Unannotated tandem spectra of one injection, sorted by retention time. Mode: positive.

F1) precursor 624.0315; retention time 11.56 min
393.9703 5
455.9890 5
475.9935 6
477.9895 10
540.0048 16
558.0146 5
622.0287 100
624.0338 4

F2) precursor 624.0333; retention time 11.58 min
475.9919 4
477.9887 6
540.0056 15
558.0159 4
622.0291 100

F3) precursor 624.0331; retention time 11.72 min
477.9858 7
540.0054 16
558.0132 7
622.0284 100

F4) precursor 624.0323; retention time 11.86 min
477.9892 6
540.0059 13
558.0161 4
622.0291 100

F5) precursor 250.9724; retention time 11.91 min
97.9932 21
99.9892 19
107.0528 7
107.0940 7
113.9640 31
113.9839 7
115.9605 100
117.9587 18
117.9977 7
131.0848 10
133.9691 37
137.0688 8
152.9489 11
162.8998 9
167.8639 13
169.9305 14
180.8952 8
182.0563 9
188.9681 7
198.9075 7
205.9521 7
221.8960 15

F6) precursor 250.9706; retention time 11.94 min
99.9898 11
107.0919 9
113.9666 21
115.9604 100
116.9645 17
117.9620 20
118.0014 9
131.9716 10
132.9779 9
133.9713 57
150.9156 13
151.9822 21
152.9492 12
152.9704 10
155.9745 11
162.0916 9
162.9227 9
178.9117 10
185.9240 13
188.0727 10
198.9188 11
206.8803 9

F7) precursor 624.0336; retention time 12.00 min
477.9901 6
540.0059 11
558.0162 5
622.0288 100

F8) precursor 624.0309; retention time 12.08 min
393.9702 4
477.9883 5
540.0051 13
558.0137 5
622.0289 100

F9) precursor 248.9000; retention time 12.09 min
96.9364 11
96.9716 10
97.9941 13
111.9712 11
114.9616 15
114.9765 10
115.9599 100
131.9782 13
133.9698 82
148.0818 10
150.9414 10
151.8670 10
157.9877 10
160.0029 11
162.8902 11
174.8999 15
177.9334 11
180.8914 12
183.9843 10
201.9298 11
204.8809 12
226.8991 10

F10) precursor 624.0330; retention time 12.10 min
477.9875 5
540.0050 16
558.0151 5
622.0284 100

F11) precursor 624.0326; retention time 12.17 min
475.9935 6
477.9879 7
540.0055 14
558.0178 4
622.0293 100

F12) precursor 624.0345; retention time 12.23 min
393.9694 5
477.9879 6
540.0043 14
558.0153 5
622.0289 100

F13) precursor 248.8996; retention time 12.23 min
94.9795 11
113.9642 29
115.9586 100
124.9765 14
127.8685 10
132.9025 12
132.9781 10
133.0217 10
133.9713 26
148.0898 10
148.9732 10
151.0816 11
156.9799 11
158.9269 12
158.9911 10
165.9251 11
181.0358 11
189.0186 9
198.9327 10
205.0174 9
208.9485 11
226.9551 11

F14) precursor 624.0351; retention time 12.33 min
477.9880 5
540.0057 13
622.0283 100

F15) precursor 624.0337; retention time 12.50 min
477.9883 6
540.0038 13
558.0165 4
622.0289 100

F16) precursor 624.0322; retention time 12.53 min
477.9888 5
540.0052 14
558.0152 5
622.0287 100

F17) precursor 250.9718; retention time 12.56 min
90.9095 9
99.9884 9
115.9607 100
130.9641 10
131.9738 9
133.9718 15
135.8727 13
136.0095 9
143.8623 10
143.9887 9
146.9061 11
159.9651 9
165.8969 9
167.9178 16
168.9171 10
170.9139 10
179.9409 13
185.9275 14
188.9711 9
192.9147 9
201.8617 12
207.9652 9

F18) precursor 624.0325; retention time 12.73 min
393.9712 4
477.9876 5
540.0059 12
558.0154 4
622.0293 100

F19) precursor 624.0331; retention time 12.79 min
477.9871 5
540.0056 12
558.0148 4
622.0288 100

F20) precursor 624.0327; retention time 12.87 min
477.9890 5
540.0051 16
558.0165 5
622.0292 100

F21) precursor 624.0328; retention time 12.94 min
477.9882 5
540.0051 13
558.0156 5
622.0289 100

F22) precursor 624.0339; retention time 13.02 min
475.9929 4
477.9890 6
540.0048 13
558.0154 5
622.0292 100

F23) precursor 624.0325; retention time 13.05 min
393.9698 4
477.9898 8
540.0063 18
558.0156 6
622.0291 100

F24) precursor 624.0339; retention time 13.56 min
475.9935 4
477.9886 6
540.0056 13
558.0155 4
622.0290 100

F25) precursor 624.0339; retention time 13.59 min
455.9877 4
477.9900 7
540.0044 13
558.0151 6
622.0289 100

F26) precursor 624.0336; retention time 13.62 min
393.9683 5
455.9874 4
475.9945 4
477.9883 6
540.0055 14
558.0159 6
622.0295 100

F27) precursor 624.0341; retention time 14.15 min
413.9731 5
477.9902 5
540.0051 12
558.0143 4
622.0287 100

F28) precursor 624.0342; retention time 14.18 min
475.9924 4
477.9892 4
540.0068 11
622.0290 100

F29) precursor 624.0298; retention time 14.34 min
393.9703 4
455.9857 4
477.9873 5
540.0052 16
558.0142 8
622.0302 100

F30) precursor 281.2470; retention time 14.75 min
91.0555 11
97.0675 12
100.0809 11
108.0918 11
117.0682 10
125.0920 11
137.1151 10
140.8833 11
149.0231 100
149.0678 10
150.0254 32
159.0838 13
161.1311 20
171.1160 11
172.1217 10
175.0996 10
189.1645 12
220.1202 10
237.1251 16
239.1430 12
262.1159 11
279.1772 10

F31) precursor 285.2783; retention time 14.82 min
107.0874 74
109.1034 65
133.1027 88
145.1043 65
147.1177 63
159.1113 47
163.0785 53
171.1179 48
173.1316 48
175.1442 47
183.1174 100
189.1616 50
192.8372 53
201.0588 86
201.8278 49
202.1339 54
210.8814 52
228.8926 51
242.1664 60
243.1732 49
259.2061 47
283.2030 61

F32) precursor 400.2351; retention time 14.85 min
112.9985 48
123.1256 39
124.1157 42
134.9981 40
135.9699 39
144.9992 41
170.9969 100
172.0460 40
183.0147 42
189.1686 38
195.0629 38
208.1312 40
231.0366 44
240.0725 39
254.0750 42
284.2562 41
287.0904 51
305.7881 40
309.1841 41
355.2213 56
373.9811 51
398.2653 39

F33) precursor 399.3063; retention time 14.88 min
95.0889 8
115.9625 11
116.9842 7
117.9645 8
125.0697 9
125.9894 8
157.0992 8
162.9096 8
172.1258 8
187.0270 8
188.0887 8
201.0253 11
217.0341 9
285.2376 8
300.1313 8
353.9561 8
355.2074 8
356.2335 16
379.3101 17
380.3282 8
397.2740 9
399.3073 100

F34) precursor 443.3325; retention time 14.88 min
133.9769 12
137.0591 10
146.9155 9
152.9784 10
159.1162 11
162.0127 10
176.1558 10
227.0566 10
265.1253 11
277.8766 10
285.9598 10
297.2558 10
327.2263 13
350.3267 10
369.9595 10
384.1825 11
385.3132 11
405.2495 10
422.3690 10
425.3974 9
441.1057 11
443.3339 100

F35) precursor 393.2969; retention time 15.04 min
142.9601 11
145.0123 19
147.1230 12
149.0233 100
155.9554 12
157.9896 13
173.0932 13
174.9909 28
185.0120 15
189.0092 18
191.0184 17
198.9988 14
215.0610 16
215.8886 14
217.8842 16
238.1609 11
256.2693 12
305.1005 12
305.1978 12
335.0827 11
355.2254 14
393.2964 33

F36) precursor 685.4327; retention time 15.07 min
138.0501 13
139.1077 13
158.9711 12
159.9751 13
184.8863 11
190.9018 13
199.0028 16
255.0648 13
265.0981 12
270.9949 12
319.1717 13
325.2266 12
341.3044 12
349.8884 11
350.2529 12
354.2634 12
359.3134 14
380.1806 12
473.9299 13
503.6876 12
637.2813 11
685.4311 100

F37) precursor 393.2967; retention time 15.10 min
116.9748 9
130.9996 13
143.0004 16
149.0240 100
150.0263 18
155.0136 12
158.9926 15
167.0315 12
170.9945 15
173.0145 10
174.9905 12
184.9831 12
185.0114 10
185.0454 9
187.0219 12
189.0076 19
199.0297 9
203.0221 9
305.2292 9
313.1654 10
323.2580 9
349.2390 12

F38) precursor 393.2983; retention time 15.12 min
131.0007 23
145.0171 20
149.0225 98
150.0266 21
155.0006 25
157.0155 26
158.9956 56
167.0340 26
170.9939 77
173.0129 50
174.9902 55
177.0034 29
184.9846 66
185.0100 53
187.0265 31
189.0042 100
191.0134 20
205.0373 20
209.0815 19
311.1580 25
331.1761 28
349.1875 27

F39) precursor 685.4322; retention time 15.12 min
155.1027 8
163.1433 9
177.1123 15
184.8913 10
256.1293 9
261.0968 9
293.2226 8
301.0449 9
305.2328 8
312.2281 8
315.1996 9
325.1118 8
345.1378 8
351.2342 9
406.3271 9
413.2708 10
440.2018 10
494.8843 9
516.1340 9
597.4050 9
629.4921 8
685.4377 100

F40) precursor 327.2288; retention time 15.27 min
116.9693 18
135.1133 18
139.1100 28
153.9857 16
192.8731 22
202.8646 23
215.8898 62
217.8835 32
220.8690 62
222.8682 16
230.8671 35
233.9012 28
235.8915 42
236.8951 17
238.8787 37
243.8809 28
244.8908 21
245.8740 21
256.8878 16
261.8938 29
309.1552 21
327.2284 100

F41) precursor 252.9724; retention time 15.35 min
100.9598 10
115.9642 38
115.9906 9
117.9595 100
119.9562 24
123.1147 10
128.9880 13
129.9832 9
131.0915 9
133.9742 11
134.0898 10
135.0514 9
137.9636 10
156.0547 10
171.8641 10
174.9918 17
189.8728 15
195.1019 9
212.2176 12
226.9011 10
239.1401 10
243.8915 9

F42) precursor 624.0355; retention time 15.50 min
393.9695 8
475.9915 4
477.9857 7
540.0058 13
558.0189 6
622.0288 100

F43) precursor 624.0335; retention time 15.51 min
475.9940 4
477.9893 6
540.0063 15
558.0182 6
622.0290 100
624.0320 4

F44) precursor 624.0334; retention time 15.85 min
477.9872 7
540.0046 13
558.0176 4
622.0294 100
624.0332 4

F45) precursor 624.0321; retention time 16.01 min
477.9893 6
540.0061 13
558.0151 5
622.0292 100

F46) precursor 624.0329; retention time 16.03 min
477.9880 7
540.0043 11
558.0159 5
622.0286 100

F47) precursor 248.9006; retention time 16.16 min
111.9697 6
113.9635 25
115.9597 100
126.0922 6
131.9769 5
133.9701 24
134.9690 5
146.0207 8
149.1308 6
151.9824 10
160.9898 6
162.9275 6
165.1117 8
167.9199 12
178.1401 6
216.9140 6
223.0460 6
224.9351 10
226.9516 5
229.9925 5
232.9259 6
246.8243 6

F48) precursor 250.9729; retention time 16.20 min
97.9907 11
107.9306 6
113.9654 9
115.8605 6
115.9599 100
116.9604 11
117.9587 10
127.8707 7
133.9709 24
134.9718 8
147.9341 6
151.0742 6
151.9794 6
153.8944 6
156.8935 7
160.9646 7
163.0442 6
165.0121 7
165.9121 6
183.9290 6
193.9707 6
199.0727 6

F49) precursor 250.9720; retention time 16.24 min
58.0523 7
112.8971 6
113.9643 17
114.9721 6
115.9596 100
117.9571 10
117.9941 5
128.0010 5
131.9736 9
133.9693 24
134.9697 6
135.0929 6
141.9564 6
155.9752 7
166.9892 6
167.9384 6
167.9564 6
174.9089 9
182.0506 6
193.9097 6
204.9518 6
228.8995 6

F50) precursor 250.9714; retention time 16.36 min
97.9606 8
97.9939 13
113.9618 7
115.9603 100
116.0018 9
117.9948 7
121.9946 8
133.9705 32
135.0121 7
143.9648 7
149.9120 8
151.9796 8
169.9252 8
170.9164 7
170.9684 8
176.9183 9
177.9357 9
182.9583 11
187.0000 8
203.0525 7
207.1747 7
243.8759 7

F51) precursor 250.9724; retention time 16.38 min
97.9488 6
100.0928 6
113.9631 9
115.9600 100
116.9717 7
117.9592 8
133.9698 36
143.1336 7
149.9354 8
161.0100 6
166.9944 7
167.9152 11
170.0547 8
181.9193 6
184.9324 6
191.0006 6
193.9707 9
207.9048 6
208.9421 6
209.9765 6
226.9490 9
227.9532 8

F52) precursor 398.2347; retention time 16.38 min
113.9620 35
115.9600 100
133.9700 52
185.9475 29
186.9657 20
220.8635 48
238.8730 37
240.9081 22
243.9370 20
256.8837 44
267.9419 21
279.1805 20
291.9448 30
302.3568 20
311.9485 27
313.2017 32
313.9421 28
327.9492 29
329.7551 19
331.9498 23
355.9459 25
395.9770 27

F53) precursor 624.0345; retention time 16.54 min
477.9886 6
540.0052 15
558.0157 6
622.0291 100

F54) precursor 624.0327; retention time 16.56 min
477.9891 5
540.0055 14
558.0165 6
622.0286 100

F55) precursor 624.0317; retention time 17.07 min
477.9881 5
540.0046 13
558.0161 5
622.0292 100

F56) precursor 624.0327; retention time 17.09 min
415.9693 4
477.9888 5
540.0046 13
558.0151 5
622.0287 100

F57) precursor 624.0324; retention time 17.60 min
477.9891 8
540.0045 14
558.0145 5
622.0297 100

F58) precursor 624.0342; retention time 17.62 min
475.9945 5
477.9887 7
540.0049 13
558.0179 7
622.0295 100

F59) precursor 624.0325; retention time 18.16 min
475.9898 4
477.9893 5
540.0052 11
558.0135 7
622.0288 100

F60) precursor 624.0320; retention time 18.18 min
393.9718 5
475.9929 5
477.9898 7
540.0057 15
558.0137 6
622.0294 100

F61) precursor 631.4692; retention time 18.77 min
167.1126 4
207.0659 4
283.2622 6
301.1433 7
314.2263 4
321.2326 7
325.2226 5
327.1915 7
327.2280 100
328.2320 17
329.2358 10
351.2501 5
398.2060 4
629.4274 5

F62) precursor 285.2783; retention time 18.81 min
110.1036 53
121.0665 57
131.0856 57
135.1193 76
145.1010 53
149.1295 78
157.0994 60
161.0977 84
161.1336 46
163.1092 50
192.8739 57
201.0539 59
201.1282 100
212.8802 45
215.8887 55
220.8724 66
233.8981 49
235.8941 56
243.1749 49
246.9033 65
268.1814 48
283.2054 64

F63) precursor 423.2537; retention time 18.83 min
131.0015 70
140.9976 31
155.0360 48
156.9776 43
157.0159 34
158.9953 65
160.9904 31
167.0379 28
170.9968 68
173.0093 79
174.9897 66
176.9862 43
184.9839 84
185.0100 74
187.0257 34
189.0061 71
195.0692 49
198.9984 28
199.0269 100
213.0388 38
223.0994 35
359.2105 69

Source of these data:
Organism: Homo sapiens
Instrument: maXis
Study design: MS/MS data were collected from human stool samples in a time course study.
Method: maXis instrument, MS/MS
Material: stool
Study: Human Stool Study from Human Stool
MassIVE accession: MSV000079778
